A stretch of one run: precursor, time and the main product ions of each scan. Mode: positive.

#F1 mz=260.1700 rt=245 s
146.061 8
147.069 10
175.065 59
176.068 7
188.072 10
189.076 2
260.168 100

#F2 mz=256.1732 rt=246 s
125.029 7
146.059 39
147.070 13
158.057 9
159.066 66
162.055 8
168.085 7
172.078 51
173.082 14
174.065 9
175.063 100
176.065 7
183.068 7
184.077 46
185.080 35
188.068 22
198.092 14
256.171 58

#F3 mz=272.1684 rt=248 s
158.061 33
159.070 96
160.080 18
162.058 49
172.072 54
175.060 30
183.069 34
184.076 57
185.085 23
186.055 34
187.057 20
189.072 29
198.093 49
199.101 20
212.107 19
226.124 23
270.190 39
272.170 100

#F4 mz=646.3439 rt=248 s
133.986 4
159.070 8
215.100 5
246.154 8
255.859 4
258.188 12
260.166 100
261.167 20
310.172 8
371.157 7
385.175 7
386.214 4
416.030 8
461.120 4

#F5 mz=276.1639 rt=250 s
146.060 10
147.068 14
159.066 10
162.055 6
174.053 7
175.063 100
176.066 10
178.050 5
186.090 5
188.070 16
202.086 18
274.181 19
276.161 28

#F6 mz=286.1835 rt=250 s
132.045 12
159.068 20
162.058 12
172.075 10
175.055 13
183.070 11
184.074 20
185.131 10
186.055 34
188.076 11
196.076 13
198.093 25
200.066 30
201.076 43
202.079 15
212.110 10
219.035 10
286.181 100

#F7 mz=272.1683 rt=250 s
133.051 8
146.065 16
158.062 9
159.068 100
162.056 29
172.073 80
173.081 12
174.055 14
175.063 56
176.067 10
184.075 9
186.089 21
187.059 16
188.070 21
189.076 11
202.091 9
256.180 9
270.187 13

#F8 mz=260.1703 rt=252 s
146.061 7
147.068 11
175.064 58
176.067 6
188.072 10
189.077 2
260.168 100

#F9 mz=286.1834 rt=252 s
158.057 40
159.067 100
160.071 46
174.054 28
175.064 54
184.074 64
186.052 57
188.073 63
198.094 32
200.073 32
202.085 27
210.087 31
211.094 31
212.128 23
224.113 37
243.183 34
245.195 25
284.207 40

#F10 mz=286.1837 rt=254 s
158.062 14
159.068 21
160.075 5
162.053 6
172.077 8
174.054 4
175.060 10
183.069 5
184.077 8
185.082 6
188.072 5
198.093 7
199.096 4
200.072 14
201.081 10
268.168 5
284.159 4
286.181 100

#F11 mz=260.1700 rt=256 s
146.061 6
147.068 8
175.064 56
176.068 6
186.056 8
188.071 10
189.076 2
258.153 4
260.166 100

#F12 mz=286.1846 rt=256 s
158.061 20
159.066 23
160.074 7
162.054 13
172.077 16
173.078 7
174.051 6
176.070 7
183.068 14
184.076 38
185.084 7
188.069 7
196.077 7
198.093 33
199.094 12
212.104 6
226.119 11
286.181 100

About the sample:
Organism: Pseudomonas aeruginosa
MS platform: microTOF LC
Genotype: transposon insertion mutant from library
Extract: ethyl acetate/methanol
Strain: PA14
Title: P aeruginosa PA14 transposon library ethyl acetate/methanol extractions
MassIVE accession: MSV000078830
